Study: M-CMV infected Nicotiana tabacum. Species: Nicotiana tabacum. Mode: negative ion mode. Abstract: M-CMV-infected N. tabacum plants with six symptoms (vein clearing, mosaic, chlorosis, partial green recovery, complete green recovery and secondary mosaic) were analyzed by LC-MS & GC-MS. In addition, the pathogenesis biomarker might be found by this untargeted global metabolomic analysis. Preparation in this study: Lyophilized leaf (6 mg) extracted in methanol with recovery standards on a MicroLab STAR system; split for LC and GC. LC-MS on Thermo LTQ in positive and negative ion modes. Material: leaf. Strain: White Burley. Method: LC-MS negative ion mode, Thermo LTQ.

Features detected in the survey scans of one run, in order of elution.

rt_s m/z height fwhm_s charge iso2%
176 198.1 1.9e6 2 1 -
176 200.0 5.9e5 2 1 1
176 398.9 8.7e4 2 1 -
176 401.0 3.6e4 2 1 8
176 396.3 2.4e4 3 - -
176 259.8 9.3e3 2 - -
176 634.2 6.3e3 2 1 -
176 396.9 1.3e5 2 1 -
176 600.1 1.3e4 2 1 -
176 419.1 1.1e4 2 1 -
176 421.2 9.4e3 2 1 26
176 243.8 9.1e3 2 1 -
176 281.9 8.6e3 3 - -
176 620.2 8.1e3 2 1 -
176 618.3 6.7e3 2 1 -
176 636.3 6.1e3 2 1 -
177 92.3 1.4e4 7 - -
177 269.1 1.3e4 2 1 9
177 468.0 1.2e4 2 1 -
179 681.2 2.0e4 2 1 9
181 331.1 7.5e3 2 1 -
183 255.2 2.2e4 2 1 -
183 227.1 9.4e3 2 - -
183 215.2 6.1e3 2 1 -
183 188.9 5.2e4 2 1 -
183 190.9 3.1e4 2 1 20
186 686.3 1.1e4 2 1 12
186 385.2 1.0e4 2 1 -
188 387.2 1.2e4 1 1 -
188 430.9 9.4e3 2 1 -
190 242.0 4.9e5 2 1 -
190 244.0 4.8e5 2 1 1
191 486.8 3.7e4 2 1 -
191 484.8 2.2e4 2 - -
191 488.8 2.0e4 2 1 -
191 486.2 1.7e4 1 - -
191 779.7 9.5e3 3 1 10
191 777.8 7.7e3 3 1 -
191 509.1 6.5e3 2 1 -
192 839.4 2.3e4 2 1 15
193 229.1 4.8e4 2 1 -
195 535.3 4.5e4 2 1 7
195 698.3 3.5e4 2 1 13
195 657.3 1.3e4 2 1 10
196 731.1 9.0e3 2 1 -
197 381.2 1.1e4 2 1 8
200 417.3 6.3e3 2 - -
200 837.4 1.0e4 2 1 15
201 803.1 1.0e4 2 1 -
201 159.1 7.0e3 3 - -
202 821.3 8.5e3 2 1 14
203 417.3 1.8e4 1 1 11
208 449.3 2.9e4 2 1 12
208 837.3 9.8e3 2 1 14
208 454.7 1.8e4 2 1 -
208 411.1 9.3e3 2 1 -
210 142.1 6.3e3 2 - -
213 299.2 7.1e4 2 1 4
215 92.3 9.0e3 2 - -
216 169.1 2.0e4 2 1 -
216 431.3 1.2e4 2 1 -
217 299.2 1.7e4 2 1 -
217 239.0 6.8e3 2 1 -
219 228.2 6.5e3 2 - -
220 431.4 3.2e4 2 1 6
220 821.3 1.8e5 2 1 13
220 843.2 8.4e3 2 1 14
222 820.4 7.6e3 3 - -
222 698.4 6.8e3 3 1 12
224 819.4 1.1e4 2 - -
225 341.2 6.3e3 2 1 -
226 803.4 6.0e3 2 1 27
227 938.2 1.3e4 2 1 16
227 291.3 7.0e3 2 1 28
229 821.2 8.4e3 2 1 -
229 803.4 8.4e3 2 1 -
230 341.2 8.4e3 2 1 -
230 401.2 6.2e3 2 1 -
230 835.4 1.1e5 2 1 14
232 369.0 1.5e4 2 1 -
235 805.4 1.3e4 2 1 16
237 413.2 1.3e4 2 1 8
238 357.1 9.2e3 2 1 10
240 819.3 1.3e4 2 1 -
240 289.2 1.2e4 2 1 -
242 371.3 1.3e4 2 1 -
242 291.2 1.2e4 2 1 -
245 242.2 5.2e4 2 1 -
245 470.4 7.1e3 4 1 -
250 92.9 3.6e4 88 - -
250 827.4 1.2e4 2 1 13
250 402.2 1.1e4 2 - -
250 402.9 8.4e3 3 - -
250 158.2 1.9e6 2 1 1
250 805.4 5.5e5 2 1 12
250 157.4 3.1e5 3 - -
250 327.2 1.8e6 2 1 3
250 655.0 1.1e5 1 1 9
251 156.5 9.6e4 3 - -
251 363.0 1.6e4 2 1 -
251 677.4 1.6e4 2 1 8
251 349.2 1.4e4 2 1 10
251 365.1 6.2e3 2 - -
251 411.1 6.1e3 4 1 -
251 155.3 1.7e4 2 - -
253 803.4 1.4e4 5 - -
253 275.1 1.3e4 2 1 -
255 321.1 6.6e3 2 1 -
255 333.3 2.8e4 2 1 -
256 92.3 8.5e3 3 - -
257 327.3 4.1e4 2 1 -
257 173.1 8.8e3 2 1 -
257 325.2 7.1e3 3 1 -
257 329.4 1.6e4 2 1 -
257 835.4 1.3e4 2 1 17
258 399.2 6.3e3 2 - -
259 967.3 6.3e3 2 1 -
265 329.3 5.8e5 2 1 3
265 351.2 9.1e3 2 1 -
265 660.1 8.2e3 2 1 -
266 92.4 1.2e4 8 - -
266 803.5 2.1e5 2 1 12
266 825.4 1.1e4 2 1 12
267 327.3 6.9e3 4 - -
268 353.2 7.1e4 2 1 4
268 329.3 6.8e4 2 1 -
271 456.4 1.4e4 2 1 8
273 311.3 2.5e4 2 1 -
273 309.2 7.6e3 3 1 -
274 329.3 1.4e4 3 1 -
274 325.3 1.2e4 2 1 -
275 349.3 1.9e4 2 1 14
276 341.3 7.1e3 2 1 -
278 579.4 8.5e3 2 1 -
279 858.3 9.9e3 4 - -
279 197.1 6.2e3 2 - -
280 92.3 8.7e3 16 - -
281 309.2 4.5e4 2 1 -
281 174.2 6.0e3 2 - -
281 555.4 5.9e3 2 1 11
284 715.1 2.2e4 3 1 12
284 187.1 1.2e4 2 1 -
284 714.5 6.3e3 2 - -
285 333.2 1.3e4 3 - -
286 293.2 2.5e5 2 1 3
286 377.0 1.2e4 2 1 10
286 586.9 1.1e4 2 1 -
286 569.3 7.2e3 2 1 11
287 305.2 6.5e3 3 1 -
287 92.4 1.0e4 3 - -
288 310.3 6.2e3 6 - -
290 447.3 7.1e3 2 - -
291 311.2 1.3e4 2 1 -
291 501.3 9.5e3 2 1 -
293 483.2 2.3e4 2 1 -
293 482.5 7.2e3 3 - -
293 287.3 7.1e3 2 - -
293 505.4 6.6e3 2 1 -
294 197.1 4.2e4 2 1 -
294 311.2 1.9e4 2 - -
295 325.3 7.1e3 2 1 -
295 315.3 3.2e4 2 1 10
296 309.2 6.7e4 3 - -
296 503.4 2.3e4 2 1 -
297 291.2 1.2e4 2 1 -
297 277.2 9.5e3 2 - -
297 263.3 1.3e4 2 1 -
297 92.3 1.1e4 6 - -
298 310.2 1.2e4 4 - -
298 437.3 5.9e3 2 1 -
298 265.2 1.6e4 2 1 -
298 569.4 8.7e3 2 1 8
299 226.2 1.2e4 2 - -
300 190.3 1.0e6 2 1 1
300 188.4 2.5e4 1 - -
300 106.3 7.4e3 3 - -
300 291.2 1.7e4 2 - -
300 323.3 1.2e4 1 1 -
300 699.1 6.5e3 1 1 -
301 333.3 1.3e4 2 - -
301 171.2 1.1e4 3 - -
302 505.4 1.0e4 2 1 14
302 379.9 2.7e4 2 - -
303 337.2 2.0e5 3 1 8
303 380.7 6.2e4 2 - -
303 315.4 1.5e4 2 1 -
303 292.1 1.1e4 2 - -
303 311.3 2.7e4 6 1 -
303 307.3 1.7e4 2 1 -
303 309.3 1.5e4 4 1 -
303 365.4 1.4e4 2 1 -
303 421.0 1.0e4 3 1 9
303 250.3 6.4e3 3 - -
303 277.3 1.3e4 1 1 -
304 317.3 1.2e4 2 - -
305 447.2 1.7e4 1 1 12
305 483.1 1.4e4 1 1 -
305 183.1 7.8e3 24 - -
306 267.3 1.1e4 2 1 -
306 437.3 7.1e3 2 - -
